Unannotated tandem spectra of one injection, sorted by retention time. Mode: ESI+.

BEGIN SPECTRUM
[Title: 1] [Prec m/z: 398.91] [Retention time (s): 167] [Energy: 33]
m/z,relative abundance
200.02,100
153.87,16
END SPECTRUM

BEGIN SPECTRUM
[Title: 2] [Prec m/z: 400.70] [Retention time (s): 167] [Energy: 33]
m/z,relative abundance
288.41,18
270.18,5
200.94,71
200.00,100
155.02,6
154.08,11
END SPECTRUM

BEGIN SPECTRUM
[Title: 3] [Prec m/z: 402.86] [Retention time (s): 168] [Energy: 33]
m/z,relative abundance
385.29,8
384.34,7
367.32,6
366.35,5
312.28,6
302.25,5
289.36,5
288.31,33
270.18,18
253.29,10
202.94,79
201.99,100
201.02,70
199.88,82
157.04,6
156.19,11
154.99,7
154.08,15
END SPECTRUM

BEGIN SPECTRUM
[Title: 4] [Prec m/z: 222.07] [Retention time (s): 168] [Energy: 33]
m/z,relative abundance
207.09,5
204.99,40
204.10,100
203.19,24
193.04,9
190.78,5
189.87,15
178.11,14
177.04,9
175.08,11
165.06,7
163.00,13
151.15,5
132.88,5
120.11,5
119.32,5
118.10,6
83.89,5
END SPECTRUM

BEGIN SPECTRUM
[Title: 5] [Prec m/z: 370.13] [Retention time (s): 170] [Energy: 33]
m/z,relative abundance
352.94,7
335.27,100
END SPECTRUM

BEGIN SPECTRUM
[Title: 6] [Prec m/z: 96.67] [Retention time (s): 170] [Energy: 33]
m/z,relative abundance
97.00,100
69.05,1
END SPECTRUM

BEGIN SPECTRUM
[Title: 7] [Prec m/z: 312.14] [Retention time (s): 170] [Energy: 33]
m/z,relative abundance
294.89,100
294.26,9
270.32,4
268.26,5
267.20,6
162.94,7
END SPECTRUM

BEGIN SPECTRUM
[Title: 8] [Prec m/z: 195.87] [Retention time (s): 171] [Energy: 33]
m/z,relative abundance
181.55,6
177.96,6
177.06,6
164.02,100
163.15,20
END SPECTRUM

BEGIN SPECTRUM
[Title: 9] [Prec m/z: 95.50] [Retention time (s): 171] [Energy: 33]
m/z,relative abundance
95.79,99
94.85,100
END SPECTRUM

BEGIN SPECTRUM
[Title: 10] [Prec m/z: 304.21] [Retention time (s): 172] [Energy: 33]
m/z,relative abundance
286.81,100
286.04,8
272.27,5
199.11,20
END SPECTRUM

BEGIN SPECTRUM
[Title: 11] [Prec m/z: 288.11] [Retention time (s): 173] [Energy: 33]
m/z,relative abundance
271.05,90
270.35,26
252.78,100
235.07,18
216.94,9
180.10,7
160.84,9
END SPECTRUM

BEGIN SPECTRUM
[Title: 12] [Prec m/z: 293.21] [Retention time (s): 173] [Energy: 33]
m/z,relative abundance
283.87,12
276.21,54
275.19,100
274.21,89
271.10,14
265.95,29
261.10,25
260.00,34
250.51,13
249.12,41
232.19,14
230.93,24
223.45,13
209.09,22
181.08,14
143.92,30
139.10,12
136.03,24
END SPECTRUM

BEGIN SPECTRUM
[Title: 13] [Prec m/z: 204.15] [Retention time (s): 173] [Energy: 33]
m/z,relative abundance
186.98,100
END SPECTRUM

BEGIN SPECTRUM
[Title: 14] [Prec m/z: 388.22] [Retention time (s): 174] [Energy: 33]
m/z,relative abundance
371.27,100
327.40,8
END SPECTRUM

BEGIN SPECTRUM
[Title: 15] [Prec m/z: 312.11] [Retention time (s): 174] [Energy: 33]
m/z,relative abundance
294.93,100
163.02,9
END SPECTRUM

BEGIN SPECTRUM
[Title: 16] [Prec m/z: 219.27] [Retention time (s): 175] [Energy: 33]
m/z,relative abundance
203.12,10
202.11,100
END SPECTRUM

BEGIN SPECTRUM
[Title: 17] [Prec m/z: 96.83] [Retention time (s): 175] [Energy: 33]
m/z,relative abundance
96.90,100
69.01,1
END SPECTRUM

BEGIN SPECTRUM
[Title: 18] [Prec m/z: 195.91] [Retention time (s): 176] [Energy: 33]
m/z,relative abundance
181.66,6
178.13,5
177.14,7
163.93,100
163.03,13
END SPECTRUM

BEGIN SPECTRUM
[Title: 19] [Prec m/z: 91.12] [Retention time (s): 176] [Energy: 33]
m/z,relative abundance
90.84,89
89.96,100
END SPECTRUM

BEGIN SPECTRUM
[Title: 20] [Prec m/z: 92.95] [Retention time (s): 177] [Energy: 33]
m/z,relative abundance
92.90,100
75.01,1
60.86,1
END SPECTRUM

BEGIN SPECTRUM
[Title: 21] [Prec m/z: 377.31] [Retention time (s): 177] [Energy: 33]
m/z,relative abundance
359.20,17
244.18,14
243.13,100
END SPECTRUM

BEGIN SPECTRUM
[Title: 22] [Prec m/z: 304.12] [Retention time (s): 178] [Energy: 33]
m/z,relative abundance
286.82,100
285.32,4
199.13,19
END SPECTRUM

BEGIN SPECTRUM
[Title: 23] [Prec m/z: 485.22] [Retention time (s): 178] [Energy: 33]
m/z,relative abundance
476.20,100
475.23,30
468.74,62
466.58,33
465.57,30
447.06,46
426.67,22
416.42,53
413.39,21
412.59,30
405.14,40
404.04,93
403.14,98
395.16,48
392.53,28
391.73,20
329.28,56
323.26,20
END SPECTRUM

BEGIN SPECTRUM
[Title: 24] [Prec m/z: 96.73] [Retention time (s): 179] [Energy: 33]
m/z,relative abundance
97.00,100
95.96,36
END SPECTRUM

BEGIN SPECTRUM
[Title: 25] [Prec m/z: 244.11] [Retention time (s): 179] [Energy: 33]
m/z,relative abundance
226.79,11
198.87,6
197.97,100
END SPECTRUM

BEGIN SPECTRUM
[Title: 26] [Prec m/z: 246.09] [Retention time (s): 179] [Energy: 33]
m/z,relative abundance
228.93,11
200.97,7
199.92,100
198.89,9
END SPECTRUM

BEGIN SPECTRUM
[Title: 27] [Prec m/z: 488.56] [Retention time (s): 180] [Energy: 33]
m/z,relative abundance
246.00,16
245.01,19
243.93,100
197.98,17
END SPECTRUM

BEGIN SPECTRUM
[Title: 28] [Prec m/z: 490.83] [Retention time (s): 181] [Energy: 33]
m/z,relative abundance
481.87,10
480.55,35
473.56,13
472.47,9
457.55,9
443.20,9
408.52,8
342.22,8
317.40,12
247.06,46
246.05,100
245.06,40
243.99,48
201.05,7
200.00,22
199.14,7
197.96,9
163.05,8
END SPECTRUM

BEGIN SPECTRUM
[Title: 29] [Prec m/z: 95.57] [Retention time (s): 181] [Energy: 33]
m/z,relative abundance
95.84,83
94.90,100
END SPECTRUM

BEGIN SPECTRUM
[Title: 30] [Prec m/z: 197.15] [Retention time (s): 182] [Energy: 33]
m/z,relative abundance
179.09,100
178.05,67
151.05,7
150.12,5
END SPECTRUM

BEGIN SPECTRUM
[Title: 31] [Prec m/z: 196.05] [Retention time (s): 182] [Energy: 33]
m/z,relative abundance
177.95,100
163.99,5
150.02,7
END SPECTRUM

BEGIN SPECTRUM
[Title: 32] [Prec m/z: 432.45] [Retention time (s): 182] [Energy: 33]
m/z,relative abundance
416.36,6
415.32,100
270.23,11
252.08,12
234.20,14
END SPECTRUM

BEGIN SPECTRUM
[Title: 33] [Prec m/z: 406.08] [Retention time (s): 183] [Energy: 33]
m/z,relative abundance
389.01,7
374.20,5
259.16,4
227.07,40
209.10,100
167.13,5
151.03,5
END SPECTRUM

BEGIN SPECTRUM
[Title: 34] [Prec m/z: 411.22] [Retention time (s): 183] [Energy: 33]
m/z,relative abundance
394.27,23
393.25,80
392.26,11
367.41,15
366.33,35
356.23,22
355.11,100
351.45,20
328.28,12
327.22,52
321.29,16
312.34,36
249.28,57
231.14,17
203.06,90
201.10,31
184.85,13
175.07,11
END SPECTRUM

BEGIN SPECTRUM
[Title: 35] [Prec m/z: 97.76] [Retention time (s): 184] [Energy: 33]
m/z,relative abundance
97.95,100
68.94,2
END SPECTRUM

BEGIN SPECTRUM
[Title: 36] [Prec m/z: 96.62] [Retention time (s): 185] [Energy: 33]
m/z,relative abundance
97.00,100
95.96,82
END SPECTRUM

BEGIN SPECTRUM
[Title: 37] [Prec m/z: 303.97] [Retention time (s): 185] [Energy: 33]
m/z,relative abundance
286.70,100
285.20,7
199.08,20
END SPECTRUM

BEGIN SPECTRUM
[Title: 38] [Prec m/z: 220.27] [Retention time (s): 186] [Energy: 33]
m/z,relative abundance
220.13,13
202.21,5
177.08,16
176.12,100
162.12,7
END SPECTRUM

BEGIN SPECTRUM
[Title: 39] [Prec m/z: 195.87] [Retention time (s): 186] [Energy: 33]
m/z,relative abundance
181.87,5
178.00,6
176.98,6
163.97,100
163.27,23
END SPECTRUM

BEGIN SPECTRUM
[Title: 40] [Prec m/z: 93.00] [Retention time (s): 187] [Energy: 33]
m/z,relative abundance
93.04,100
60.99,1
END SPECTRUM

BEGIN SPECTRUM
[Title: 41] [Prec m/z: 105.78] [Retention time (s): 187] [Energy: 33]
m/z,relative abundance
105.92,100
89.05,4
87.96,6
87.05,5
59.95,2
END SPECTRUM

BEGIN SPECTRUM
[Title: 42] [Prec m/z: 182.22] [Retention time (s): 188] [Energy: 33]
m/z,relative abundance
165.08,5
164.10,9
163.02,6
149.97,6
148.98,8
135.93,5
135.03,28
133.91,60
132.91,27
100.96,5
99.85,100
83.02,7
END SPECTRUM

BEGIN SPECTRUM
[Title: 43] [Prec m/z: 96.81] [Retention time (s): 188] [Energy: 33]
m/z,relative abundance
96.96,100
68.99,1
END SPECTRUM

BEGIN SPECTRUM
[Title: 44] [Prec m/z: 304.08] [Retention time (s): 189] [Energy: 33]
m/z,relative abundance
286.88,100
286.16,11
285.27,5
199.14,21
END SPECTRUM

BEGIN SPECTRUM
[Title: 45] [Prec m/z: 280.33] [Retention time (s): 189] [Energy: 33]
m/z,relative abundance
237.30,8
236.13,51
223.00,5
205.88,12
204.83,100
180.14,5
150.06,6
149.00,43
END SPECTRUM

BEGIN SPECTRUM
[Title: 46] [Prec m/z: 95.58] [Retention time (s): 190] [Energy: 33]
m/z,relative abundance
95.76,100
68.07,1
END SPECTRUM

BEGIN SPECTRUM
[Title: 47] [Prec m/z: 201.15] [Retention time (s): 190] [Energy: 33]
m/z,relative abundance
184.19,100
END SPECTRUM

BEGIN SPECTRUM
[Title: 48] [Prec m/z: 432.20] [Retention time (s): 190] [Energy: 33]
m/z,relative abundance
423.45,4
422.67,8
421.95,6
417.13,5
415.41,14
414.30,36
413.25,13
397.03,8
379.48,5
378.77,5
269.25,6
235.13,33
219.11,6
217.06,100
201.21,8
199.22,35
END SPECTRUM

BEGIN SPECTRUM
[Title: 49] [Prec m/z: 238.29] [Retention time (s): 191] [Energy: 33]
m/z,relative abundance
221.29,16
220.19,100
202.08,7
192.32,5
109.98,35
95.90,34
END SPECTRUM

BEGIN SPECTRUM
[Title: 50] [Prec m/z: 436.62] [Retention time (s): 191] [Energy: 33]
m/z,relative abundance
427.48,10
426.75,18
419.36,100
418.24,37
417.30,22
403.40,11
394.46,26
392.26,8
391.38,10
372.49,9
363.18,8
354.37,14
337.60,12
336.76,21
333.45,9
329.07,19
328.36,13
224.18,17
END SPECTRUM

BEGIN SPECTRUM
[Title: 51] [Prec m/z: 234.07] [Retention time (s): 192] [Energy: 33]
m/z,relative abundance
217.20,100
END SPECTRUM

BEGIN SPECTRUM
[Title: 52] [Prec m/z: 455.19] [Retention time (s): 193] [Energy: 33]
m/z,relative abundance
239.04,100
END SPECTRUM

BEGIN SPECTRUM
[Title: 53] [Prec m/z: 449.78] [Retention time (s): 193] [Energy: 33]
m/z,relative abundance
441.01,19
440.00,100
433.35,22
432.31,41
431.24,36
427.14,22
421.01,13
418.20,12
411.59,18
405.26,26
403.46,13
369.36,13
368.64,48
367.73,38
361.23,13
360.24,13
301.30,15
258.01,37
END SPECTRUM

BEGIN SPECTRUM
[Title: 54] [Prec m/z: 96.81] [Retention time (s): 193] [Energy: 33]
m/z,relative abundance
96.98,100
96.05,19
END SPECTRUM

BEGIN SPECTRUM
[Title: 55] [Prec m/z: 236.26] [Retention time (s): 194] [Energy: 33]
m/z,relative abundance
219.16,66
218.08,100
217.19,6
END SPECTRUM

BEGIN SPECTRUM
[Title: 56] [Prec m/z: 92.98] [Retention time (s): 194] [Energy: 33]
m/z,relative abundance
92.95,100
60.98,1
END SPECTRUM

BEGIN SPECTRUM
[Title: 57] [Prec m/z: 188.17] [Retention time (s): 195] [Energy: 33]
m/z,relative abundance
169.99,100
END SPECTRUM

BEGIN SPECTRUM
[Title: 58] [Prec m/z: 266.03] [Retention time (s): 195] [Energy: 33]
m/z,relative abundance
231.02,100
END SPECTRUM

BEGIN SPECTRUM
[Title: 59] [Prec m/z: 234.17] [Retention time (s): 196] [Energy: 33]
m/z,relative abundance
217.10,100
END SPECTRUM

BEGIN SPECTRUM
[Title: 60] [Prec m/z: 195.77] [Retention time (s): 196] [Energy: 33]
m/z,relative abundance
181.76,5
178.12,5
177.14,6
163.87,100
162.95,15
END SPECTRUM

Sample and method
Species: Nicotiana tabacum
Sample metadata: method: LC-MS positive ion mode, Thermo LTQ; strain: White Burley; material: leaf
Title: M-CMV infected Nicotiana tabacum
